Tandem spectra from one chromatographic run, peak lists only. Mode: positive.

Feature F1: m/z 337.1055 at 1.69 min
'118.0826' '16'; '151.0960' '19'; '167.0840' '14'; '173.0901' '12'; '203.0341' '14'; '223.0969' '13'; '238.8660' '18'; '277.0309' '13'; '292.3142' '11'; '298.1450' '9'; '307.1391' '14'; '308.9011' '9'; '310.9161' '13'; '316.8971' '12'; '329.2054' '19'; '331.0037' '12'; '335.1649' '8'; '337.1056' '100'

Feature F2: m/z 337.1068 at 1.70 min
'99.0442' '7'; '117.0885' '13'; '118.9393' '6'; '238.0455' '4'; '239.2430' '9'; '281.0918' '6'; '284.9990' '10'; '308.8995' '6'; '314.8795' '8'; '325.6580' '3'; '326.1216' '2'; '326.7551' '2'; '335.1779' '9'; '337.1066' '100'

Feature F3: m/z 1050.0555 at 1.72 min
'129.0533' '100'; '130.1548' '11'; '198.0456' '11'; '233.0735' '9'; '431.8299' '6'; '657.9308' '6'; '669.7000' '9'; '677.9601' '6'; '678.9911' '8'; '686.7172' '9'; '751.9193' '6'; '795.6630' '9'; '922.0015' '9'; '922.1047' '9'; '1005.9706' '10'; '1006.9753' '6'; '1011.9142' '6'; '1023.9747' '6'

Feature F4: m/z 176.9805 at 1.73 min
'106.9926' '40'; '107.8587' '13'; '113.9618' '34'; '131.0193' '32'; '140.9546' '34'; '157.9605' '27'; '159.9681' '95'; '160.1053' '52'; '176.9797' '100'

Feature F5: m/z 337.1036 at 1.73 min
'177.0192' '13'; '181.0446' '10'; '199.0999' '12'; '272.8941' '11'; '281.9328' '5'; '291.0865' '15'; '302.8803' '5'; '312.9206' '6'; '319.2828' '12'; '331.2158' '16'; '335.1249' '8'; '337.1065' '100'

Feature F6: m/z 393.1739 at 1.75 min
'149.0241' '20'; '255.0462' '14'; '277.0789' '9'; '299.0871' '9'; '319.8956' '7'; '347.1660' '8'; '361.1505' '15'; '365.2073' '15'; '393.1724' '100'

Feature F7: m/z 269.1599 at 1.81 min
'183.1404' '22'; '201.0388' '7'; '216.9523' '20'; '223.1497' '17'; '234.9544' '31'; '239.1542' '20'; '242.9039' '23'; '252.9621' '100'; '253.1236' '35'

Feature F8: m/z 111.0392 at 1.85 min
'87.0063' '59'; '90.4449' '31'; '90.7834' '15'; '97.0270' '64'; '98.5125' '51'; '99.5315' '100'; '99.7793' '22'; '100.3000' '5'; '100.5329' '38'; '108.5378' '27'

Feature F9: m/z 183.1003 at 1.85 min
'97.9680' '14'; '109.1030' '8'; '112.0354' '24'; '113.9637' '12'; '116.0043' '17'; '120.0562' '15'; '124.9717' '23'; '132.0285' '8'; '143.9955' '20'; '151.0223' '17'; '154.0700' '11'; '159.9691' '64'; '162.0097' '12'; '177.9754' '15'; '183.0978' '100'

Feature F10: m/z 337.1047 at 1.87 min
'119.0234' '11'; '206.9259' '4'; '239.0792' '7'; '264.0411' '10'; '303.9320' '10'; '308.9121' '8'; '320.8855' '10'; '329.1914' '8'; '329.8873' '10'; '335.1115' '8'; '335.1284' '8'; '335.1735' '90'; '335.2241' '14'; '335.2891' '8'; '337.1011' '100'

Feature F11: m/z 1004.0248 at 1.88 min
'84.0828' '16'; '300.9723' '8'; '303.9461' '8'; '395.1774' '5'; '510.9579' '8'; '554.5325' '8'; '562.7931' '6'; '616.3021' '13'; '630.9208' '9'; '782.8301' '11'; '833.8113' '10'; '922.0258' '5'; '927.6318' '7'; '943.9935' '100'; '944.9871' '26'; '945.0797' '6'; '945.9868' '9'; '946.9938' '6'

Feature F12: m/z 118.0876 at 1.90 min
'100.0247' '48'; '118.0863' '100'

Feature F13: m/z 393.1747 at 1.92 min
'151.0439' '3'; '151.9427' '3'; '167.0496' '2'; '219.1604' '3'; '233.0763' '3'; '241.0059' '2'; '259.0211' '3'; '314.8514' '2'; '320.8338' '4'; '331.1830' '3'; '347.1916' '3'; '350.0334' '3'; '361.1518' '3'; '362.1526' '3'; '370.0543' '3'; '373.8800' '2'; '375.1299' '3'; '393.1722' '100'

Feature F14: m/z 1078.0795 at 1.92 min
'157.0486' '15'; '157.0854' '100'; '158.0849' '15'; '337.0421' '13'; '431.9597' '18'; '442.8524' '17'; '475.6694' '25'; '477.9264' '19'; '600.9622' '14'; '625.6601' '22'; '713.6629' '16'; '764.7455' '19'; '830.7007' '18'; '842.4424' '13'; '886.0022' '14'; '915.5883' '14'; '922.9852' '16'; '967.0908' '13'

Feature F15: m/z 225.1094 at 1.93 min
'139.0440' '27'; '153.0867' '15'; '165.0415' '34'; '167.0603' '19'; '174.0266' '28'; '184.9673' '22'; '197.0106' '24'; '207.0373' '9'; '207.0609' '24'; '207.0940' '35'; '209.1378' '21'; '215.0184' '8'; '221.0277' '18'; '225.1087' '100'

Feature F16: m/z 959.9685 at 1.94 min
'335.2020' '7'; '335.9073' '6'; '429.8482' '9'; '509.9102' '8'; '587.6955' '7'; '645.9197' '5'; '665.6924' '6'; '682.9151' '7'; '701.4764' '7'; '860.8423' '7'; '904.6661' '5'; '937.9825' '13'; '940.9747' '12'; '949.3183' '8'; '949.9882' '6'; '957.4105' '7'; '958.0262' '5'; '959.9601' '100'

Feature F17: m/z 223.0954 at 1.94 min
'135.0842' '13'; '159.9681' '6'; '180.1246' '16'; '180.9449' '12'; '182.9265' '17'; '214.9380' '12'; '223.0950' '100'

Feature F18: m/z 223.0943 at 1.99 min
'147.0083' '9'; '159.9659' '7'; '160.9879' '12'; '167.0723' '11'; '189.1363' '10'; '192.0408' '15'; '197.0148' '12'; '223.0933' '100'

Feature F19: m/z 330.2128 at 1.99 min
'139.0346' '13'; '149.0595' '18'; '163.1035' '19'; '180.1122' '14'; '197.0191' '15'; '207.1249' '19'; '223.0759' '13'; '233.0073' '17'; '247.1251' '12'; '248.1227' '14'; '290.9143' '13'; '294.9293' '11'; '303.1909' '23'; '304.9382' '15'; '313.1151' '15'; '313.1840' '100'; '314.1206' '12'; '314.1889' '38'

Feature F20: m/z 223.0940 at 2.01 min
'133.0821' '7'; '139.0387' '6'; '151.0375' '11'; '170.0419' '7'; '172.1152' '5'; '205.1311' '7'; '223.0921' '100'

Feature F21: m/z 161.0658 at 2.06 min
'84.9571' '2'; '113.0368' '3'; '114.0852' '2'; '117.0407' '5'; '119.0043' '2'; '125.9624' '2'; '125.9887' '3'; '126.0432' '5'; '131.9692' '3'; '132.9795' '3'; '137.0094' '2'; '139.0519' '24'; '143.9948' '6'; '148.0589' '4'; '161.0652' '100'

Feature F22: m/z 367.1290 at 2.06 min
'189.0448' '10'; '207.0524' '5'; '233.0709' '10'; '251.0811' '12'; '277.0956' '11'; '295.1096' '4'; '321.1227' '100'; '321.1688' '7'; '322.1266' '13'

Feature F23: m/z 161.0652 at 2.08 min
'97.9667' '2'; '101.9973' '3'; '102.9692' '3'; '103.0584' '4'; '104.0356' '3'; '117.0383' '4'; '119.0003' '2'; '120.9863' '4'; '126.0417' '13'; '135.0552' '6'; '139.0524' '24'; '143.9965' '12'; '145.0160' '4'; '148.0551' '19'; '152.0602' '4'; '154.1712' '1'; '155.0217' '3'; '161.0656' '100'

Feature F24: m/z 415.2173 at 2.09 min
'107.0774' '21'; '109.0273' '18'; '117.0580' '34'; '127.0404' '19'; '171.0652' '57'; '196.1220' '19'; '215.0926' '80'; '215.1160' '25'; '216.0984' '22'; '217.1049' '24'; '231.0244' '24'; '248.0721' '19'; '256.1064' '22'; '259.1208' '100'; '283.1713' '45'; '302.9205' '20'; '383.1933' '43'; '404.2065' '21'

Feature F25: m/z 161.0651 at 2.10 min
'100.9905' '3'; '104.0313' '5'; '113.0353' '3'; '115.9630' '2'; '117.0420' '3'; '120.9782' '1'; '125.9850' '5'; '126.0460' '6'; '135.0496' '4'; '139.0505' '27'; '140.0499' '2'; '141.9622' '3'; '143.9950' '5'; '145.0165' '2'; '148.0547' '6'; '148.9783' '2'; '152.0612' '2'; '161.0647' '100'

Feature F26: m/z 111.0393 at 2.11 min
'74.9778' '43'; '88.0245' '83'; '99.0136' '100'

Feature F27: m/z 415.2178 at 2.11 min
'95.0526' '20'; '141.0483' '35'; '152.0899' '29'; '153.0551' '33'; '169.1232' '19'; '171.0646' '40'; '189.0640' '23'; '215.0901' '35'; '240.1344' '22'; '259.1176' '100'; '283.1754' '66'; '291.1136' '21'; '311.2106' '20'; '322.0362' '33'; '323.0615' '19'; '340.2011' '24'; '393.0891' '23'; '398.8411' '25'

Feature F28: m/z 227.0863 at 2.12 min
'86.0960' '28'; '109.1015' '24'; '123.0718' '23'; '125.0351' '27'; '168.0772' '20'; '179.0733' '29'; '180.0500' '37'; '192.0400' '22'; '198.9630' '20'; '205.0423' '26'; '209.1195' '28'; '209.9549' '15'; '214.0853' '28'; '225.0607' '18'; '227.0894' '100'

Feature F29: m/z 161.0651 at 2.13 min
'104.0343' '2'; '106.9436' '2'; '117.0374' '3'; '126.0436' '6'; '137.0115' '2'; '139.0517' '37'; '144.0007' '2'; '145.0173' '3'; '148.0561' '7'; '161.0647' '100'

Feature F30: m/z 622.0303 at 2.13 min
'161.0646' '17'; '230.9270' '5'; '243.9415' '9'; '267.9464' '4'; '269.9494' '7'; '274.9479' '4'; '285.0599' '4'; '287.9507' '5'; '306.9344' '4'; '318.3443' '5'; '351.0928' '4'; '462.9895' '4'; '532.3465' '5'; '533.3427' '6'; '540.0146' '5'; '573.8942' '4'; '610.2510' '4'; '622.0316' '100'

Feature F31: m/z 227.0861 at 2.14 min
'98.9865' '9'; '158.9610' '23'; '167.0397' '19'; '181.0116' '16'; '184.9703' '26'; '187.0290' '38'; '189.0606' '35'; '190.9443' '17'; '209.9991' '14'; '211.0560' '26'; '211.0721' '47'; '227.0868' '100'

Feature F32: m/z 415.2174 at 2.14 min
'87.0415' '22'; '89.0654' '34'; '107.0739' '34'; '141.0554' '21'; '151.0950' '62'; '171.0785' '33'; '209.0433' '28'; '215.0905' '75'; '243.1145' '28'; '261.1287' '46'; '277.1338' '40'; '283.1760' '100'; '283.2049' '23'; '303.1518' '25'; '330.1782' '23'; '335.1375' '23'; '364.2846' '22'; '413.1618' '27'

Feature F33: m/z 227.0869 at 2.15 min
'116.0669' '38'; '118.0274' '32'; '125.0989' '26'; '130.9978' '29'; '135.0238' '29'; '145.1001' '29'; '147.0497' '46'; '155.0474' '60'; '158.0356' '37'; '184.9650' '26'; '189.0609' '42'; '192.0339' '58'; '207.0524' '30'; '209.1556' '39'; '211.0785' '35'; '219.0477' '28'; '225.0663' '21'; '227.0873' '100'

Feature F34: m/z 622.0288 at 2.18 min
'181.0584' '6'; '246.9247' '7'; '250.9417' '5'; '261.1043' '7'; '267.9362' '5'; '292.9233' '11'; '309.0707' '4'; '331.9574' '5'; '352.9432' '4'; '373.9623' '7'; '376.9705' '5'; '393.9651' '9'; '408.8834' '5'; '455.9851' '5'; '475.9910' '6'; '540.0155' '10'; '583.9337' '4'; '622.0337' '100'

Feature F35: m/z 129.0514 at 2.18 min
'129.0535' '100'

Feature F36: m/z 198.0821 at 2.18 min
'138.9641' '22'; '176.1505' '13'; '176.8664' '13'; '198.0846' '100'

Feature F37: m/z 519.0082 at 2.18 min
'150.9680' '37'; '199.1075' '47'; '231.1535' '46'; '265.1495' '58'; '285.9306' '67'; '333.0169' '33'; '336.1036' '36'; '396.9427' '40'; '402.1772' '40'; '433.1293' '42'; '453.9524' '32'; '471.1668' '33'; '486.1942' '30'; '498.4864' '77'; '507.5027' '100'; '510.0044' '56'; '510.9085' '31'; '517.2419' '30'

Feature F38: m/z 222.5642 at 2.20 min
'110.9782' '29'; '123.0164' '15'; '167.0381' '34'; '167.0750' '17'; '168.0363' '5'; '180.1369' '11'; '183.0651' '26'; '185.0839' '42'; '204.0562' '8'; '205.0876' '22'; '211.0566' '100'; '220.0568' '6'

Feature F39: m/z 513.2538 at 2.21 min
'151.0338' '6'; '334.7536' '1'; '358.3933' '7'; '363.0542' '5'; '363.1541' '2'; '397.8881' '4'; '413.0893' '6'; '414.2502' '5'; '421.9312' '12'; '425.1726' '5'; '426.9651' '9'; '451.0316' '5'; '452.9989' '9'; '463.2652' '7'; '497.2006' '7'; '511.2396' '12'; '513.2514' '100'

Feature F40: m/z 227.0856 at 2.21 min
'83.0499' '18'; '141.1333' '18'; '153.0506' '27'; '157.0339' '22'; '163.0242' '28'; '184.9635' '18'; '187.0257' '15'; '194.0649' '23'; '211.0923' '20'; '218.0450' '20'; '227.0841' '100'

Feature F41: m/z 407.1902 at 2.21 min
'125.0422' '5'; '147.0722' '4'; '207.1103' '3'; '244.0378' '4'; '273.1414' '3'; '295.0731' '5'; '312.8784' '5'; '323.2058' '3'; '329.0767' '5'; '331.0157' '3'; '331.1021' '4'; '344.0775' '3'; '350.8866' '4'; '354.1594' '4'; '388.8902' '5'; '399.3746' '3'; '405.1316' '5'; '407.1902' '100'

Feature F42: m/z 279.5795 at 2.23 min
'153.0588' '16'; '163.0370' '11'; '185.0808' '34'; '187.0419' '20'; '191.1113' '12'; '193.9558' '12'; '202.0500' '19'; '221.0322' '19'; '229.0167' '11'; '236.9587' '10'; '237.0295' '13'; '244.0587' '14'; '251.0844' '16'; '259.0662' '52'; '261.0207' '11'; '268.0687' '100'; '269.0792' '12'; '277.0779' '41'

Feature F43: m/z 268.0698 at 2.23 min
'137.0433' '29'; '142.9996' '35'; '155.1394' '8'; '170.0642' '18'; '170.9261' '25'; '177.0087' '18'; '185.0813' '100'; '189.0130' '15'; '190.9107' '8'; '209.1089' '30'; '217.0510' '36'; '219.0299' '31'; '241.0498' '21'; '244.0681' '19'; '249.0904' '26'; '250.9344' '22'; '259.0664' '80'; '261.0305' '27'

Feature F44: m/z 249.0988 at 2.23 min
'145.0165' '8'; '152.0595' '5'; '160.0700' '5'; '163.0336' '5'; '180.0664' '7'; '193.8922' '4'; '202.0677' '6'; '205.0464' '4'; '205.0738' '5'; '207.0541' '13'; '215.0913' '4'; '218.0596' '5'; '224.9275' '4'; '227.0835' '6'; '227.9759' '6'; '233.0841' '10'; '246.2006' '5'; '249.0992' '100'

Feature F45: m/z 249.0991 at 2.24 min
'104.0295' '6'; '128.0288' '6'; '139.0301' '7'; '145.0195' '6'; '153.0512' '9'; '154.0484' '6'; '159.0479' '6'; '163.0268' '15'; '173.0108' '7'; '189.0465' '7'; '196.0669' '6'; '197.0771' '5'; '207.0503' '10'; '223.0673' '6'; '227.1677' '8'; '233.0916' '9'; '235.1247' '6'; '249.0995' '100'

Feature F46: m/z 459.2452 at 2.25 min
'133.0851' '15'; '141.0550' '14'; '153.0549' '20'; '154.0592' '14'; '171.0650' '14'; '197.0812' '16'; '215.0895' '55'; '216.0942' '8'; '217.1101' '7'; '229.1074' '12'; '259.1174' '100'; '260.1220' '14'; '261.1205' '9'; '303.1456' '38'; '304.1480' '10'; '391.1961' '6'; '427.2161' '46'; '428.2195' '8'

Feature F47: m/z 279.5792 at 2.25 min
'97.0270' '29'; '120.0575' '36'; '133.0476' '25'; '148.0004' '22'; '163.0320' '46'; '179.0501' '36'; '185.0777' '46'; '191.0213' '22'; '207.0354' '23'; '213.9177' '26'; '223.0539' '51'; '232.0641' '29'; '241.0688' '25'; '259.0639' '67'; '265.0833' '23'; '268.0715' '100'; '275.0389' '27'; '277.0809' '96'

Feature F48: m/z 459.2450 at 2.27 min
'97.0271' '8'; '133.0847' '10'; '151.0959' '13'; '153.0551' '29'; '161.0798' '6'; '163.1038' '9'; '171.0631' '17'; '173.0827' '6'; '195.1215' '20'; '215.0896' '29'; '216.0951' '7'; '217.1055' '9'; '229.1051' '7'; '259.1179' '100'; '260.1199' '8'; '303.1433' '96'; '366.1910' '7'; '427.2179' '47'

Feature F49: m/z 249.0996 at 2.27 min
'125.0336' '3'; '138.0432' '4'; '144.0423' '4'; '145.0200' '6'; '147.0448' '3'; '161.0451' '3'; '178.0236' '4'; '189.0498' '4'; '196.0651' '3'; '202.0737' '3'; '205.0714' '3'; '207.0176' '3'; '207.0599' '6'; '211.0698' '3'; '225.0754' '3'; '233.0863' '13'; '247.1147' '3'; '249.0978' '100'

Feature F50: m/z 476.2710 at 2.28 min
'133.0491' '25'; '133.0892' '20'; '141.0552' '26'; '151.0958' '28'; '153.0549' '44'; '171.0635' '28'; '185.0808' '92'; '195.1254' '29'; '197.0839' '32'; '209.0812' '65'; '227.0873' '50'; '251.0888' '21'; '253.1036' '20'; '259.1191' '71'; '281.1018' '45'; '303.1452' '76'; '304.1469' '28'; '427.2201' '100'

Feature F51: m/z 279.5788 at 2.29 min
'97.0271' '20'; '114.1245' '16'; '116.9872' '12'; '149.0299' '14'; '153.0564' '23'; '170.0608' '13'; '185.0849' '55'; '202.0466' '14'; '219.0428' '13'; '223.0569' '29'; '237.0253' '19'; '242.9045' '15'; '245.8895' '15'; '248.0907' '17'; '259.0685' '49'; '263.0913' '17'; '268.0703' '100'; '277.0753' '32'

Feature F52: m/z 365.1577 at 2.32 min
'219.1067' '1'; '281.0655' '1'; '299.1286' '2'; '303.1761' '1'; '305.1576' '2'; '312.8744' '2'; '347.3177' '2'; '356.8607' '1'; '359.9099' '1'; '363.1629' '10'; '363.2613' '1'; '365.1574' '100'

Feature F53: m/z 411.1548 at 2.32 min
'183.0797' '5'; '189.0421' '6'; '233.0686' '7'; '251.0767' '6'; '277.0973' '9'; '321.1214' '18'; '365.1505' '100'; '366.1522' '25'

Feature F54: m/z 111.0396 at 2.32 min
'79.0282' '11'; '80.0163' '77'; '88.0218' '100'; '106.1287' '18'

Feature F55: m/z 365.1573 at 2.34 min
'87.0573' '6'; '95.0891' '6'; '100.0576' '8'; '109.0612' '9'; '157.1345' '10'; '200.0136' '7'; '233.0768' '6'; '273.9819' '8'; '277.0738' '6'; '283.9273' '8'; '305.1627' '7'; '321.0205' '6'; '322.1742' '8'; '328.9460' '9'; '335.1706' '10'; '344.8637' '9'; '363.1617' '80'; '365.1552' '100'

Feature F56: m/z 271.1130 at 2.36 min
'139.0540' '4'; '144.0501' '3'; '151.0485' '3'; '158.9963' '4'; '159.0506' '4'; '163.0277' '6'; '164.9862' '3'; '174.0497' '4'; '180.0529' '4'; '182.0642' '4'; '207.0625' '6'; '216.9403' '4'; '233.0869' '4'; '234.9569' '4'; '251.0803' '5'; '252.9670' '6'; '255.0983' '10'; '271.1132' '100'

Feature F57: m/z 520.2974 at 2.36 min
'133.0849' '12'; '153.0537' '6'; '185.0814' '10'; '195.1252' '14'; '196.1275' '6'; '215.0952' '8'; '229.1062' '9'; '239.1486' '13'; '259.1205' '37'; '273.1376' '10'; '303.1459' '20'; '347.1670' '30'; '409.2060' '6'; '471.2427' '100'; '472.2456' '29'; '498.5049' '7'; '503.2820' '12'; '507.4970' '14'

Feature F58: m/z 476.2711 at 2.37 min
'89.0799' '25'; '109.0264' '20'; '153.0544' '21'; '166.0544' '22'; '215.0902' '28'; '259.1176' '78'; '303.1429' '100'; '352.8231' '19'; '376.0824' '19'; '391.1979' '29'; '409.2221' '16'; '427.2233' '87'; '428.2073' '21'; '428.2402' '23'; '429.2263' '17'; '446.8497' '18'; '447.4727' '17'; '467.5344' '22'

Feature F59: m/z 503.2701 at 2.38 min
'89.0579' '14'; '133.0861' '16'; '153.0543' '43'; '171.0665' '25'; '177.1138' '9'; '185.0791' '19'; '195.1228' '14'; '197.0789' '12'; '215.0916' '53'; '239.1529' '10'; '259.1170' '100'; '260.1218' '11'; '273.1331' '16'; '303.1456' '91'; '304.1466' '13'; '347.1696' '52'; '471.2481' '30'; '472.2494' '17'

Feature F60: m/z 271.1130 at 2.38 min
'100.9891' '2'; '109.0305' '3'; '125.0666' '2'; '138.0436' '2'; '160.0570' '2'; '163.0323' '2'; '188.0711' '2'; '196.0699' '2'; '207.0546' '6'; '211.0712' '3'; '216.9464' '2'; '241.1014' '2'; '247.0504' '2'; '249.1010' '6'; '250.1040' '2'; '251.0812' '2'; '255.0974' '12'; '271.1133' '100'

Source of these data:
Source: Homo sapiens
Instrument: maXis
Extract: ethanol-water 1:1
Method: C18 reverse phase, ESI positive, maXis
Clinical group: healthy
Material: facial skin swab
Title: Shiseido skin samples
